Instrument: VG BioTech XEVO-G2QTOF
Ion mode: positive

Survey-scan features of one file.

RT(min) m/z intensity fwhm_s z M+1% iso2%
2.28 168.069 2.2e2 5 - - -
2.28 279.102 2.0e2 6 - - -
2.29 181.072 4.3e2 3 - - -
2.29 165.057 2.8e2 5 - - -
2.29 141.958 2.7e2 11 - - -
2.29 209.087 2.2e2 3 - - -
2.29 235.060 1.4e2 7 - - -
2.29 427.193 1.3e2 6 - - -
2.30 245.085 2.5e2 7 - - -
2.30 199.091 1.4e2 4 - - -
2.30 145.048 1.2e2 7 - - -
2.33 271.074 2.1e2 10 - - -
2.33 306.082 2.1e2 6 - - -
2.33 151.033 1.4e2 8 - - -
2.33 130.064 1.2e2 7 - - -
2.34 138.055 3.5e2 4 - - -
2.34 323.087 3.2e2 5 - - -
2.34 321.074 1.9e2 6 - - -
2.34 449.230 1.7e2 3 - - -
2.35 210.112 3.5e2 3 - - -
2.35 188.034 2.4e2 3 - - -
2.35 182.986 2.1e2 3 - - -
2.35 484.201 1.8e2 6 - - -
2.36 323.083 2.3e2 8 - - -
2.36 171.995 2.0e2 10 - - -
2.36 186.956 1.8e2 5 - - -
2.36 113.964 1.8e2 5 - - -
2.36 321.146 1.5e2 3 - - -
2.36 183.064 1.2e2 2 - - -
2.37 195.067 3.4e2 2 - - -
2.37 221.092 3.3e2 5 - - -
2.37 111.020 2.7e2 4 - - -
2.37 181.090 1.8e2 3 - - -
2.37 193.066 1.7e2 5 - - -
2.37 337.132 1.6e2 9 - - -
2.37 193.083 1.4e2 2 - - -
2.38 227.101 4.3e2 4 - - -
2.38 158.117 2.5e2 6 - - -
2.38 386.111 1.9e2 1 - - -
2.38 277.078 1.2e2 4 - - -
2.38 384.119 2.8e2 5 - - -
2.38 164.068 1.7e2 6 - - -
2.38 356.164 1.3e2 3 - - -
2.39 338.188 2.5e2 3 - - -
2.39 131.069 2.2e2 4 - - -
2.40 331.077 3.1e2 3 - - -
2.40 619.241 2.2e2 5 - - -
2.40 181.051 1.9e2 5 - - -
2.40 157.052 1.7e2 5 - - -
2.40 309.103 1.3e2 2 - - -
2.41 184.094 2.0e2 4 - - -
2.41 426.028 1.3e2 5 - - -
2.41 113.059 1.3e2 7 - - -
2.41 290.078 1.2e2 2 - - -
2.42 181.086 1.8e2 5 - - -
2.42 332.087 1.5e2 4 - - -
2.42 456.138 1.4e2 4 - - -
2.43 147.045 3.4e2 5 - - -
2.43 127.038 1.3e2 5 - - -
2.44 164.071 3.2e2 4 - - -
2.44 155.068 1.6e2 3 - - -
2.44 147.042 1.4e2 6 - - -
2.44 411.075 1.3e2 8 - - -
2.44 518.155 1.2e2 3 - - -
2.44 467.055 1.2e2 6 1 50 -
2.47 373.115 3.8e2 4 - - -
2.47 606.240 2.1e2 4 - - -
2.47 153.057 1.7e2 4 - - -
2.47 123.042 1.2e2 6 - - -
2.47 175.060 4.3e2 3 - - -
2.47 371.101 3.5e2 8 1 37 -
2.47 393.055 2.4e2 3 - - -
2.47 365.124 2.0e2 4 - - -
2.47 371.081 1.7e2 6 - - -
2.47 291.081 1.5e2 3 - - -
2.47 325.094 1.5e2 3 - - -
2.47 199.989 1.4e2 6 - - -
2.48 135.044 3.9e2 5 - - -
2.48 281.098 3.6e2 5 - - -
2.48 182.084 2.3e2 2 - - -
2.48 321.147 1.5e2 6 - - -
2.48 165.111 1.4e2 2 - - -
2.48 344.197 1.3e2 2 - - -
2.48 369.076 1.3e2 4 - - -
2.48 209.044 1.2e2 2 - - -
2.49 605.243 3.9e2 1 - - -
2.49 135.041 3.9e2 3 - - -
2.49 110.019 3.1e2 4 - - -
2.49 449.040 2.7e2 2 - - -
2.49 153.053 2.6e2 2 - - -
2.49 365.112 2.2e2 2 - - -
2.49 328.110 1.9e2 5 - - -
2.49 517.114 1.8e2 5 - - -
2.49 370.089 2.7e2 4 - - -
2.49 335.164 2.3e2 3 - - -
2.49 373.103 1.7e2 2 - - -
2.49 158.082 1.4e2 5 - - -
2.49 708.185 1.2e2 3 - - -
2.50 331.178 1.7e2 3 - - -
2.50 184.986 1.5e2 3 - - -
2.51 151.038 4.1e2 2 - - -
2.51 225.077 2.0e2 6 - - -
2.51 391.040 1.7e2 3 - - -
2.51 307.097 1.6e2 3 - - -
2.51 309.095 1.1e2 2 - - -
2.51 169.049 2.7e2 3 - - -
2.51 517.133 2.2e2 5 - - -
2.51 319.075 1.5e2 2 - - -
2.51 154.991 1.3e2 2 - - -
2.52 117.055 3.0e2 3 - - -
2.52 181.050 3.0e2 1 - - -
2.52 128.951 2.9e2 12 - - -
2.52 186.956 2.1e2 5 - - -
2.52 182.985 1.9e2 6 - - -
2.52 338.098 1.7e2 3 - - -
2.52 130.961 1.5e2 3 - - -
2.52 110.023 1.2e2 2 - - -
2.52 370.091 2.6e2 2 - - -
2.52 129.058 2.1e2 2 - - -
2.52 515.125 1.3e2 1 - - -
2.52 202.950 3.8e2 18 - - -
2.52 339.155 2.5e2 3 - - -
2.52 707.171 1.5e2 1 - - -
2.53 181.088 3.2e2 1 - - -
2.53 339.199 1.6e2 2 - - -
2.53 186.076 1.4e2 2 - - -
2.53 727.233 1.3e2 1 - - -
2.53 159.963 1.3e2 2 - - -
2.53 235.062 2.6e2 2 - - -
2.53 328.101 1.3e2 2 - - -
2.53 657.283 1.3e2 1 - - -
2.53 308.099 1.2e2 1 - - -
2.54 169.979 1.8e2 9 - - -
2.54 494.129 1.3e2 2 - - -
2.54 154.087 3.9e2 3 - - -
2.54 707.195 2.4e2 2 - - -
2.54 115.075 1.9e2 2 - - -
2.54 211.093 1.4e2 2 - - -
2.54 316.138 1.3e2 2 - - -
2.54 321.072 1.3e2 3 - - -
2.54 396.127 1.2e2 3 - - -
2.54 318.142 1.2e2 3 - - -
2.55 180.104 1.6e2 1 - - -
2.55 212.067 1.8e2 3 - - -
2.55 145.051 1.2e2 2 - - -
2.56 213.074 4.0e2 2 - - -
2.56 413.083 1.7e2 2 - - -
2.56 180.101 2.3e2 3 - - -
2.56 336.107 1.8e2 3 - - -
2.56 193.050 1.6e2 3 - - -
2.56 387.161 1.2e2 2 - - -
2.57 343.212 2.7e2 3 - - -
2.57 710.188 1.9e2 2 - - -
2.57 444.186 1.5e2 3 - - -
2.57 727.215 2.0e2 5 - - -
2.57 199.060 1.9e2 3 - - -
2.57 171.994 1.5e2 3 - - -
2.57 446.149 1.2e2 2 - - -
2.58 456.721 2.4e2 3 - - -
2.58 168.062 2.2e2 2 - - -
2.58 299.117 2.1e2 2 - - -
2.58 131.048 1.6e2 3 - - -
2.58 163.075 1.3e2 4 - - -
2.58 336.121 1.2e2 4 - - -
2.58 135.105 2.8e2 3 - - -
2.58 186.953 1.9e2 4 - - -
2.58 171.103 1.6e2 4 - - -
2.58 171.990 1.5e2 14 - - -
2.59 371.101 2.6e2 2 - - -
2.59 725.192 1.9e2 15 - - -
2.59 155.068 1.5e2 4 - - -
2.60 369.082 2.2e2 5 - - -
2.60 373.191 1.1e2 4 - - -
2.60 539.179 2.5e2 4 - - -
2.60 454.175 1.4e2 3 - - -
2.60 319.099 1.4e2 6 - - -
2.60 371.088 1.2e2 4 - - -
2.60 337.113 1.2e2 4 - - -
2.62 692.174 4.1e2 4 1 38 -
2.62 111.020 2.7e2 4 - - -
2.63 350.088 2.2e2 4 - - -
2.63 169.977 1.8e2 9 - - -
2.63 474.109 2.5e2 3 - - -
2.65 334.148 2.2e2 9 - - -
2.65 354.118 2.2e2 5 - - -
2.65 258.138 1.6e2 4 - - -
2.66 356.100 4.2e2 5 - - -
2.66 167.069 4.0e2 5 - - -
2.66 803.152 3.4e2 7 - - -
2.66 805.147 1.7e2 4 - - -
2.66 500.125 1.7e2 10 - - -
2.66 745.130 1.6e2 15 - - -
2.66 480.144 1.4e2 4 - - -
2.67 243.138 3.8e2 4 - - -
2.67 163.112 2.1e2 9 - - -
2.67 337.094 1.9e2 5 - - -
2.67 193.071 1.8e2 6 - - -
2.67 177.126 1.6e2 6 - - -
2.67 151.075 1.5e2 8 - - -
2.67 159.114 1.5e2 9 - - -
